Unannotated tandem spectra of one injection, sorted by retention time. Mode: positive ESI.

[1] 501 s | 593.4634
109.075 (38), 139.120 (37), 147.117 (39), 181.047 (37), 185.884 (36), 206.209 (37), 211.092 (45), 255.160 (73), 268.710 (46), 307.159 (41), 313.198 (100), 314.190 (38), 339.216 (36), 435.258 (35), 435.379 (43), 436.279 (52), 458.350 (38), 475.355 (39), 523.346 (36), 537.389 (48), 572.426 (39), 573.721 (35), 576.382 (41), 590.417 (42), 590.457 (38), 591.417 (56), 591.453 (92), 591.496 (68)

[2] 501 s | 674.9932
223.097 (6), 243.181 (5), 265.961 (5), 319.185 (5), 347.217 (6), 391.242 (6), 417.224 (6), 417.346 (4), 419.248 (6), 431.344 (6), 448.286 (6), 537.394 (7), 538.402 (8), 603.498 (5), 639.940 (5), 640.444 (100), 640.648 (5), 640.943 (85), 641.449 (47), 641.949 (14), 642.440 (5), 642.991 (4), 653.804 (4), 663.197 (5), 671.497 (12), 672.505 (19), 673.465 (58), 674.988 (7)

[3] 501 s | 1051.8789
169.049 (7), 226.949 (13), 233.080 (8), 244.936 (6), 355.136 (6), 362.930 (6), 397.241 (6), 403.244 (6), 409.284 (5), 459.231 (5), 471.344 (5), 537.395 (100), 537.497 (6), 538.397 (42), 539.392 (19), 563.450 (6), 671.463 (7), 691.472 (6), 826.018 (6), 927.596 (8), 977.657 (7), 1006.759 (6), 1018.218 (8), 1035.736 (6), 1048.714 (9), 1048.742 (8), 1048.756 (13), 1049.677 (7)

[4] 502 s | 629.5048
109.102 (19), 117.089 (26), 173.152 (95), 174.158 (21), 175.128 (18), 185.134 (31), 231.195 (34), 233.115 (23), 311.222 (23), 345.203 (47), 346.199 (19), 347.217 (27), 348.223 (21), 361.219 (19), 369.261 (24), 371.241 (22), 372.245 (33), 429.279 (38), 445.305 (29), 487.331 (29), 559.392 (19), 601.437 (21), 608.749 (38), 609.101 (21), 625.911 (26), 626.435 (35), 626.942 (32), 627.474 (100)

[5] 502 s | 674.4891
161.139 (3), 235.099 (3), 265.958 (5), 318.194 (3), 361.236 (3), 389.222 (3), 391.242 (3), 392.246 (3), 403.240 (3), 416.046 (2), 416.216 (4), 417.224 (6), 471.331 (4), 504.368 (3), 537.396 (4), 538.394 (3), 539.405 (3), 639.430 (3), 639.728 (3), 640.444 (100), 640.948 (78), 641.362 (3), 641.446 (19), 641.948 (8), 647.411 (3), 671.434 (4), 671.508 (14), 672.501 (11)

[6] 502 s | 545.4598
90.983 (30), 116.991 (28), 117.071 (26), 119.067 (27), 136.880 (34), 145.098 (27), 152.120 (25), 169.085 (34), 223.133 (33), 233.120 (25), 235.123 (25), 239.135 (31), 249.017 (32), 252.266 (28), 261.147 (100), 289.170 (38), 289.188 (52), 303.188 (28), 315.191 (97), 389.255 (30), 403.320 (26), 414.199 (30), 449.292 (26), 504.328 (33), 529.427 (26), 539.947 (26), 542.446 (28), 543.388 (81)

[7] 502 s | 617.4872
121.102 (19), 124.084 (22), 169.049 (24), 170.936 (19), 173.140 (19), 218.120 (20), 226.951 (21), 236.146 (19), 239.083 (19), 244.137 (20), 301.086 (19), 320.224 (19), 331.145 (21), 333.165 (100), 345.248 (20), 361.200 (28), 362.195 (20), 408.287 (21), 433.335 (20), 497.371 (20), 502.292 (19), 505.933 (25), 550.460 (20), 573.397 (24), 574.892 (22), 599.540 (20), 614.441 (44), 615.438 (92)

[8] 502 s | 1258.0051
188.087 (37), 226.952 (59), 226.984 (50), 231.098 (37), 265.968 (55), 271.160 (34), 329.243 (33), 333.163 (46), 389.024 (37), 421.328 (36), 430.910 (47), 444.307 (44), 469.924 (100), 538.922 (44), 579.373 (41), 582.354 (37), 623.446 (34), 685.473 (44), 693.336 (40), 706.393 (37), 719.449 (37), 787.840 (35), 813.934 (35), 906.399 (38), 991.564 (43), 1070.660 (36), 1122.827 (41), 1254.050 (36)

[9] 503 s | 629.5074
115.110 (37), 117.093 (18), 173.154 (42), 185.133 (31), 231.197 (25), 232.204 (17), 233.173 (25), 255.162 (19), 289.238 (16), 319.186 (29), 345.199 (30), 369.265 (34), 371.238 (19), 387.274 (17), 445.306 (23), 446.312 (16), 487.316 (15), 503.353 (19), 543.405 (15), 561.398 (15), 594.404 (23), 601.439 (21), 608.760 (19), 625.404 (19), 625.928 (42), 626.425 (67), 626.935 (31), 627.468 (100)

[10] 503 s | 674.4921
189.063 (3), 226.961 (4), 278.784 (3), 361.237 (3), 365.127 (3), 391.245 (3), 399.298 (3), 417.228 (10), 417.263 (5), 418.228 (3), 419.228 (4), 517.390 (3), 537.383 (4), 603.432 (4), 603.465 (3), 633.562 (3), 640.445 (100), 640.949 (73), 641.158 (3), 641.446 (28), 641.557 (3), 641.951 (4), 642.053 (4), 642.452 (5), 670.449 (3), 671.499 (18), 672.512 (11), 672.983 (3)

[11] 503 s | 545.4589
97.103 (4), 109.070 (4), 115.053 (4), 119.087 (4), 132.953 (4), 149.099 (5), 151.082 (4), 202.120 (4), 239.126 (4), 261.008 (4), 261.146 (100), 262.153 (12), 263.126 (4), 264.156 (4), 275.170 (4), 283.046 (4), 289.170 (4), 290.173 (5), 291.163 (4), 304.162 (4), 317.217 (4), 319.208 (4), 363.117 (5), 371.314 (4), 382.163 (4), 530.421 (4), 543.403 (16), 543.744 (4)

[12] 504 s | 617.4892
111.092 (32), 150.997 (28), 217.120 (28), 233.125 (25), 244.174 (28), 247.129 (28), 249.115 (29), 251.134 (25), 261.139 (38), 262.078 (25), 297.275 (28), 315.227 (25), 317.177 (49), 331.147 (32), 333.170 (53), 333.219 (27), 334.168 (30), 335.182 (34), 361.191 (28), 361.240 (25), 366.228 (27), 387.257 (30), 461.377 (31), 501.368 (26), 503.302 (30), 614.434 (100), 615.089 (28), 615.447 (76)

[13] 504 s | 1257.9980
158.968 (86), 191.096 (73), 226.958 (77), 275.074 (77), 304.981 (88), 351.029 (70), 362.927 (88), 411.153 (71), 431.945 (79), 474.341 (71), 492.352 (71), 508.253 (70), 524.106 (86), 538.918 (71), 583.877 (70), 681.382 (70), 686.348 (86), 702.852 (73), 723.980 (88), 725.495 (70), 731.523 (80), 734.807 (95), 760.591 (71), 837.989 (100), 846.276 (77), 923.900 (96), 990.984 (79), 1009.113 (80)

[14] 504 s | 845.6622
129.992 (30), 156.075 (21), 158.960 (17), 183.153 (18), 226.953 (23), 297.186 (18), 350.080 (17), 399.491 (19), 401.206 (17), 407.315 (19), 450.254 (19), 519.314 (18), 560.277 (18), 617.429 (22), 712.347 (19), 745.465 (18), 755.516 (25), 755.565 (20), 773.563 (22), 815.065 (26), 815.569 (18), 829.600 (22), 841.679 (29), 842.587 (63), 842.671 (19), 843.081 (18), 843.596 (100), 844.093 (37)

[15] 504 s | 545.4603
93.887 (3), 95.089 (4), 109.059 (3), 126.947 (3), 130.078 (3), 131.107 (3), 135.949 (4), 151.065 (3), 176.934 (3), 181.119 (3), 204.146 (4), 226.957 (3), 261.148 (100), 261.207 (3), 262.152 (24), 263.126 (3), 263.154 (5), 269.813 (3), 276.174 (4), 290.179 (4), 291.194 (3), 293.169 (4), 368.343 (3), 458.307 (3), 495.212 (3), 540.727 (4), 542.405 (4), 543.393 (4)

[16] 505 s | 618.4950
150.999 (15), 169.046 (17), 175.161 (17), 233.120 (17), 245.167 (17), 261.147 (17), 307.194 (34), 317.175 (16), 318.175 (26), 322.211 (18), 333.168 (87), 334.166 (38), 334.213 (16), 335.219 (25), 345.217 (18), 360.227 (18), 361.259 (16), 363.217 (25), 365.141 (15), 405.316 (17), 453.907 (15), 545.401 (15), 561.399 (17), 615.456 (100), 615.930 (15), 616.437 (51), 616.519 (24), 616.934 (35)

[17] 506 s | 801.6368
166.137 (37), 226.948 (57), 250.246 (38), 261.147 (75), 300.931 (37), 338.253 (44), 344.189 (55), 347.240 (40), 362.923 (48), 365.138 (54), 393.221 (44), 429.255 (54), 431.256 (55), 520.298 (40), 547.351 (48), 600.271 (39), 646.446 (48), 659.429 (38), 692.013 (39), 727.506 (51), 791.406 (40), 796.078 (39), 797.555 (50), 797.600 (63), 798.557 (38), 799.563 (57), 799.584 (100), 799.691 (45)

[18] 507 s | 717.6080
149.063 (15), 175.952 (15), 203.119 (15), 207.098 (15), 287.895 (16), 346.214 (15), 363.237 (15), 364.840 (16), 397.274 (16), 401.283 (33), 409.252 (16), 417.218 (16), 433.219 (26), 433.254 (21), 435.350 (16), 443.248 (16), 445.318 (22), 481.811 (15), 487.300 (25), 504.870 (20), 630.488 (19), 635.411 (16), 713.528 (18), 713.972 (22), 714.015 (16), 714.526 (16), 715.532 (100), 715.987 (24)

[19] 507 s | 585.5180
125.091 (20), 155.088 (18), 177.816 (19), 181.119 (19), 242.933 (20), 245.084 (19), 249.190 (22), 255.724 (18), 258.147 (19), 285.182 (19), 299.179 (18), 303.155 (20), 305.171 (22), 311.264 (18), 315.167 (18), 317.168 (35), 321.250 (18), 329.202 (26), 343.210 (33), 415.240 (20), 471.116 (18), 521.424 (18), 541.308 (18), 556.280 (18), 582.448 (18), 582.927 (20), 583.389 (29), 583.452 (100)

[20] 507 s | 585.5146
90.977 (36), 125.065 (52), 149.090 (30), 154.079 (28), 158.975 (36), 163.109 (32), 175.040 (26), 205.042 (47), 226.948 (27), 235.127 (27), 300.170 (28), 301.181 (49), 302.133 (38), 303.140 (28), 303.213 (27), 305.167 (45), 307.222 (27), 313.204 (31), 317.170 (50), 333.203 (28), 340.195 (27), 377.706 (34), 429.350 (28), 519.395 (27), 524.052 (27), 529.474 (32), 582.452 (36), 583.452 (100)

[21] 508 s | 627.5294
109.064 (29), 109.100 (27), 124.037 (27), 157.100 (26), 173.143 (27), 181.098 (35), 216.913 (25), 239.133 (26), 249.150 (27), 252.121 (30), 261.146 (29), 283.264 (35), 289.185 (32), 343.188 (40), 345.202 (73), 371.183 (31), 372.237 (26), 385.266 (31), 475.464 (34), 546.374 (32), 561.494 (29), 580.174 (26), 594.919 (32), 602.412 (26), 606.386 (27), 624.973 (26), 625.431 (100), 625.916 (76)

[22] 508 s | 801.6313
226.951 (36), 251.197 (19), 275.140 (19), 292.138 (22), 306.111 (22), 320.104 (20), 329.169 (21), 336.190 (23), 337.092 (21), 354.915 (20), 362.925 (30), 365.138 (37), 449.285 (20), 475.299 (20), 559.398 (24), 571.423 (22), 662.442 (28), 672.685 (20), 762.897 (21), 765.479 (24), 773.109 (20), 784.362 (24), 797.588 (26), 798.544 (62), 798.575 (26), 798.596 (45), 798.636 (25), 799.558 (100)

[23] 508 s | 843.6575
164.014 (31), 226.950 (30), 261.136 (31), 265.961 (76), 268.971 (30), 365.140 (30), 405.080 (31), 470.335 (30), 507.187 (43), 519.410 (43), 557.355 (30), 574.398 (30), 600.076 (31), 666.808 (35), 707.410 (40), 773.513 (39), 777.553 (32), 778.459 (30), 807.546 (57), 834.454 (32), 835.557 (33), 839.605 (38), 839.661 (36), 840.629 (69), 841.585 (100), 841.668 (80), 841.925 (31), 842.078 (42)

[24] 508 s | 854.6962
129.989 (82), 189.051 (50), 226.945 (81), 243.184 (57), 245.154 (58), 259.119 (67), 261.156 (49), 306.161 (50), 388.221 (50), 444.245 (50), 512.341 (72), 523.319 (50), 547.318 (50), 573.383 (53), 573.450 (49), 583.297 (57), 587.424 (66), 599.426 (49), 695.969 (50), 766.589 (49), 818.608 (57), 827.117 (64), 850.560 (100), 851.571 (67), 851.635 (61), 852.124 (56), 852.614 (62), 852.960 (49)

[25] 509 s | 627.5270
109.066 (26), 184.896 (27), 200.788 (25), 216.942 (23), 221.052 (36), 253.057 (24), 285.171 (26), 301.176 (22), 315.195 (22), 340.364 (23), 341.207 (23), 343.202 (25), 345.206 (100), 346.204 (30), 347.214 (35), 369.218 (25), 369.254 (33), 370.942 (26), 371.241 (42), 373.248 (42), 509.392 (33), 557.406 (32), 557.439 (38), 561.319 (22), 603.222 (22), 624.396 (24), 624.629 (22), 625.466 (95)

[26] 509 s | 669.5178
118.898 (22), 135.122 (22), 157.105 (22), 226.951 (24), 255.118 (23), 257.189 (22), 265.956 (32), 361.239 (24), 415.245 (25), 417.225 (45), 443.357 (22), 536.281 (24), 585.397 (22), 601.464 (27), 603.445 (26), 631.387 (24), 640.438 (44), 647.452 (30), 653.467 (25), 661.672 (26), 666.456 (24), 666.486 (63), 666.523 (22), 667.132 (24), 667.454 (100), 667.493 (46), 667.531 (55), 667.955 (42)

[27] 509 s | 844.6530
192.037 (23), 197.969 (25), 226.950 (49), 227.089 (24), 241.210 (22), 265.965 (32), 307.183 (24), 333.207 (21), 335.148 (29), 437.287 (27), 533.333 (22), 564.423 (21), 586.552 (24), 674.486 (21), 776.598 (29), 808.560 (22), 839.625 (30), 840.554 (32), 841.044 (24), 841.098 (23), 841.556 (100), 841.607 (55), 841.665 (33), 842.258 (23), 842.579 (36), 843.074 (39), 843.150 (35), 844.664 (42)

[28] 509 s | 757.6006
129.992 (27), 143.191 (26), 167.105 (28), 191.104 (25), 241.108 (26), 258.079 (27), 279.176 (27), 317.080 (26), 357.189 (41), 401.224 (51), 402.236 (28), 405.199 (39), 405.246 (25), 440.276 (27), 501.280 (100), 503.294 (70), 513.365 (33), 602.408 (34), 620.878 (27), 622.400 (29), 623.467 (30), 641.909 (29), 664.454 (29), 689.481 (28), 754.509 (25), 755.565 (93), 755.644 (29), 756.013 (31)

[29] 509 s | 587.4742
158.968 (9), 189.100 (8), 204.143 (8), 205.042 (9), 259.138 (8), 261.146 (8), 274.174 (8), 275.117 (8), 302.199 (8), 303.163 (11), 303.226 (8), 306.170 (10), 306.222 (11), 307.193 (14), 312.258 (7), 317.174 (48), 317.299 (9), 318.181 (18), 319.181 (11), 319.218 (8), 363.174 (9), 387.230 (9), 497.404 (9), 543.438 (10), 584.460 (11), 584.704 (8), 585.470 (100), 585.911 (8)

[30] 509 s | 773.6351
103.920 (27), 195.100 (27), 226.954 (42), 256.979 (35), 258.179 (31), 353.244 (27), 365.137 (33), 369.238 (28), 383.888 (30), 410.049 (31), 445.289 (34), 448.277 (28), 493.310 (30), 499.335 (28), 519.290 (44), 539.362 (31), 545.370 (29), 608.459 (29), 612.414 (34), 617.409 (30), 657.393 (28), 682.436 (32), 706.494 (28), 770.523 (33), 770.575 (77), 771.531 (100), 771.676 (32), 772.047 (38)

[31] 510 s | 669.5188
117.094 (27), 155.135 (25), 158.964 (42), 226.951 (51), 244.158 (31), 251.108 (25), 265.964 (25), 350.765 (25), 389.223 (27), 389.306 (27), 401.239 (30), 402.318 (26), 415.203 (52), 417.222 (56), 429.260 (26), 430.915 (26), 456.418 (25), 603.468 (26), 605.465 (25), 627.410 (25), 627.544 (25), 629.788 (31), 652.222 (29), 666.471 (100), 667.129 (44), 667.461 (83), 667.515 (54), 667.942 (50)

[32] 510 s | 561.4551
133.022 (67), 137.098 (70), 210.125 (56), 235.130 (75), 239.108 (56), 249.107 (55), 252.178 (63), 262.249 (60), 265.094 (60), 265.145 (78), 266.186 (58), 267.124 (55), 277.141 (100), 293.138 (55), 305.158 (56), 357.899 (56), 362.174 (90), 365.136 (59), 396.231 (63), 425.255 (58), 442.343 (62), 453.305 (56), 488.428 (58), 518.367 (55), 533.737 (89), 547.394 (66), 559.392 (55), 559.901 (55)

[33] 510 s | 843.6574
129.987 (50), 140.849 (42), 163.851 (43), 166.997 (39), 175.076 (40), 183.094 (44), 194.123 (40), 226.953 (68), 265.967 (56), 329.969 (42), 334.024 (45), 358.968 (41), 371.224 (39), 401.230 (39), 587.351 (72), 621.675 (40), 773.566 (52), 777.561 (55), 793.174 (43), 805.035 (46), 823.003 (41), 825.052 (48), 839.640 (46), 840.605 (80), 841.563 (52), 841.643 (100), 841.867 (47), 841.928 (40)

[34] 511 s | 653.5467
158.974 (29), 197.130 (27), 289.181 (26), 293.185 (26), 294.184 (27), 311.297 (29), 313.173 (24), 313.203 (29), 317.170 (47), 341.259 (26), 345.199 (38), 353.201 (26), 371.232 (30), 397.208 (29), 399.207 (32), 401.231 (100), 411.348 (31), 422.287 (30), 516.377 (26), 525.873 (30), 539.329 (32), 540.341 (30), 584.482 (25), 606.503 (28), 628.793 (28), 650.483 (54), 650.950 (32), 651.450 (44)

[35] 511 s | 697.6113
118.041 (27), 184.901 (33), 207.991 (27), 223.097 (32), 224.144 (31), 226.955 (36), 229.122 (26), 233.134 (29), 307.158 (27), 308.170 (26), 416.207 (29), 417.227 (100), 419.238 (26), 421.266 (26), 445.311 (34), 475.363 (27), 496.322 (30), 578.450 (27), 668.451 (40), 669.477 (45), 678.131 (31), 694.491 (29), 694.534 (73), 694.981 (38), 695.480 (63), 695.531 (40), 695.566 (55), 696.109 (29)

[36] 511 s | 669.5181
123.038 (43), 158.963 (39), 226.951 (42), 255.120 (44), 283.255 (43), 361.242 (45), 385.199 (45), 602.532 (36), 647.433 (51), 647.780 (35), 661.581 (39), 665.951 (42), 666.123 (34), 666.481 (37), 667.456 (100), 667.517 (39), 667.790 (45)

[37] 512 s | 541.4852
111.084 (41), 129.991 (47), 135.001 (42), 135.115 (45), 146.180 (65), 175.145 (43), 184.882 (47), 217.082 (61), 231.095 (42), 257.054 (67), 259.163 (51), 261.152 (100), 280.252 (53), 289.827 (51), 315.193 (59), 339.321 (48), 365.154 (48), 433.098 (45), 457.327 (59), 471.345 (50), 479.360 (49), 481.884 (48), 485.365 (56), 502.423 (52), 517.244 (43), 536.036 (43), 538.386 (51), 538.442 (51)

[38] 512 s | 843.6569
142.095 (31), 147.093 (27), 148.958 (27), 158.962 (43), 190.099 (28), 226.957 (26), 304.973 (25), 309.092 (27), 337.193 (29), 423.191 (26), 430.384 (29), 461.357 (41), 463.193 (26), 559.417 (29), 645.464 (31), 733.485 (28), 759.657 (27), 774.494 (26), 774.546 (36), 776.563 (29), 777.414 (32), 839.569 (30), 839.666 (26), 840.590 (41), 841.579 (100), 841.655 (89), 841.907 (53), 842.058 (48)

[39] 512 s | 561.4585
105.070 (48), 130.993 (43), 150.133 (43), 163.047 (56), 177.039 (55), 203.927 (43), 246.956 (46), 255.250 (48), 261.156 (48), 265.174 (43), 277.129 (43), 279.075 (46), 307.196 (44), 315.311 (43), 323.102 (47), 363.291 (46), 365.139 (57), 431.383 (51), 460.377 (42), 490.429 (42), 492.236 (44), 513.353 (43), 541.616 (42), 551.168 (43), 558.444 (76), 559.423 (96), 559.519 (100), 559.878 (43)

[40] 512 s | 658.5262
115.112 (6), 173.149 (11), 174.153 (6), 214.154 (9), 226.952 (13), 231.188 (6), 243.170 (9), 254.958 (6), 317.168 (17), 317.197 (7), 365.127 (8), 371.230 (10), 377.195 (6), 399.214 (7), 401.229 (100), 402.232 (18), 403.275 (8), 429.286 (7), 457.332 (9), 531.354 (10), 545.390 (6), 612.536 (6), 625.415 (6), 655.452 (18), 655.545 (6), 656.019 (6), 656.465 (10), 656.533 (7)

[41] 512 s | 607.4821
129.985 (32), 158.963 (22), 196.062 (23), 200.951 (23), 226.948 (40), 227.962 (23), 249.146 (26), 265.964 (26), 269.172 (43), 307.186 (25), 319.147 (22), 327.147 (26), 341.210 (29), 357.207 (22), 366.135 (39), 471.346 (42), 487.321 (24), 497.359 (23), 530.443 (22), 577.407 (23), 604.031 (28), 604.412 (51), 604.449 (43), 604.540 (28), 604.960 (22), 605.366 (30), 605.438 (100), 605.517 (59)

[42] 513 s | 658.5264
115.115 (6), 144.945 (7), 173.154 (14), 185.134 (13), 214.156 (8), 216.924 (8), 231.196 (6), 265.188 (7), 317.166 (11), 369.252 (6), 371.238 (16), 377.220 (9), 387.279 (6), 401.230 (100), 402.231 (15), 402.912 (6), 403.243 (18), 427.302 (7), 446.321 (7), 457.334 (7), 487.329 (6), 566.319 (6), 589.454 (7), 654.937 (8), 655.454 (24), 655.947 (7), 656.460 (19), 656.511 (8)

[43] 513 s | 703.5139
149.128 (5), 158.966 (4), 226.951 (12), 265.959 (8), 317.181 (4), 362.925 (8), 365.138 (5), 417.226 (6), 418.217 (5), 430.911 (6), 546.413 (5), 650.892 (4), 658.096 (4), 665.985 (7), 668.394 (6), 668.462 (5), 668.964 (5), 669.464 (98), 669.967 (100), 670.470 (38), 670.976 (12), 671.967 (5), 673.731 (6), 682.810 (4), 699.517 (6), 700.428 (4), 700.501 (6), 701.502 (31)

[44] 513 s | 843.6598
215.153 (31), 226.952 (71), 227.951 (28), 264.162 (37), 271.120 (28), 305.839 (30), 359.228 (37), 365.192 (30), 430.908 (28), 444.202 (28), 566.342 (29), 566.877 (33), 603.451 (28), 783.559 (31), 808.092 (31), 821.047 (31), 822.573 (31), 824.909 (30), 839.123 (28), 839.600 (32), 839.678 (34), 840.078 (46), 840.577 (39), 840.632 (34), 841.509 (32), 841.585 (100), 841.652 (70), 841.902 (29)

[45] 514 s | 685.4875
107.086 (12), 226.958 (11), 267.083 (11), 280.986 (10), 333.186 (10), 345.200 (13), 385.232 (19), 401.228 (100), 402.237 (30), 403.244 (24), 417.212 (12), 429.267 (47), 432.244 (14), 472.356 (13), 597.585 (11), 617.466 (16), 619.434 (28), 647.281 (10), 654.441 (10), 663.792 (12), 680.937 (10), 681.452 (11), 681.511 (10), 682.565 (18), 683.442 (15), 683.494 (28), 683.531 (26), 683.582 (22)

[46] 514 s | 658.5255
173.152 (62), 185.135 (37), 214.154 (29), 231.202 (19), 232.209 (21), 233.179 (17), 243.178 (17), 313.204 (15), 317.177 (20), 347.277 (20), 371.237 (23), 371.247 (18), 387.269 (13), 389.225 (15), 401.232 (100), 402.232 (32), 412.364 (16), 427.299 (14), 429.282 (25), 445.298 (20), 495.262 (17), 613.542 (14), 654.448 (23), 654.942 (22), 655.460 (48), 655.944 (23), 656.466 (26), 656.940 (18)

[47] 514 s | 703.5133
226.951 (13), 265.960 (3), 304.204 (2), 362.929 (4), 365.142 (6), 417.223 (3), 418.231 (3), 430.908 (3), 551.333 (4), 570.421 (2), 607.401 (4), 650.782 (2), 663.451 (4), 668.423 (4), 668.461 (3), 669.389 (4), 669.467 (100), 669.598 (2), 669.969 (62), 670.175 (2), 670.472 (30), 670.967 (10), 671.485 (4), 700.466 (3), 700.516 (3), 701.390 (3), 701.499 (16), 703.511 (6)

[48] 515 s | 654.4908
115.111 (19), 137.906 (9), 173.155 (26), 174.149 (10), 185.134 (26), 214.158 (16), 226.949 (14), 231.195 (22), 341.318 (11), 347.281 (12), 362.304 (10), 371.243 (19), 401.231 (100), 402.229 (33), 403.233 (11), 411.364 (13), 544.877 (10), 546.382 (9), 617.423 (11), 628.771 (9), 631.538 (10), 640.847 (11), 651.409 (14), 651.511 (38), 651.961 (13), 652.464 (29), 652.527 (16), 652.965 (18)

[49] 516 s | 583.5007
121.063 (40), 158.978 (32), 177.101 (37), 203.062 (32), 226.948 (31), 227.179 (30), 233.004 (37), 269.114 (37), 282.291 (28), 283.047 (33), 283.264 (62), 298.147 (45), 301.137 (35), 323.915 (32), 327.209 (31), 329.208 (50), 330.219 (41), 331.217 (41), 355.234 (30), 385.257 (41), 437.190 (31), 513.201 (31), 579.895 (42), 580.404 (30), 580.522 (40), 581.436 (100), 581.828 (43), 581.909 (45)

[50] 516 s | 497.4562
141.052 (40), 158.963 (100), 158.993 (42), 175.072 (33), 182.903 (37), 184.904 (35), 185.153 (37), 197.977 (19), 201.157 (42), 224.168 (30), 226.957 (36), 243.141 (26), 255.228 (23), 259.164 (37), 259.279 (36), 315.789 (60), 318.796 (35), 397.285 (25), 431.347 (29), 433.174 (38), 455.330 (41), 473.445 (31), 473.653 (20), 481.423 (35), 491.546 (19), 494.088 (36), 494.433 (29), 495.405 (32)

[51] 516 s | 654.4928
115.113 (13), 173.157 (29), 214.157 (14), 226.954 (9), 231.191 (13), 233.172 (20), 239.127 (9), 241.098 (9), 265.964 (12), 304.075 (8), 329.234 (10), 330.747 (8), 343.205 (8), 399.218 (13), 401.231 (100), 402.233 (20), 411.358 (8), 445.323 (10), 485.347 (13), 487.321 (9), 585.431 (8), 629.096 (10), 631.446 (12), 650.944 (8), 651.513 (35), 652.474 (18), 652.513 (30), 652.986 (10)

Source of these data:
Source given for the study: LapTop
MS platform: maXis
Study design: 47 runs from 96-well plate positions, measured on a maXis instrument.
Title: LapTop v2
Repository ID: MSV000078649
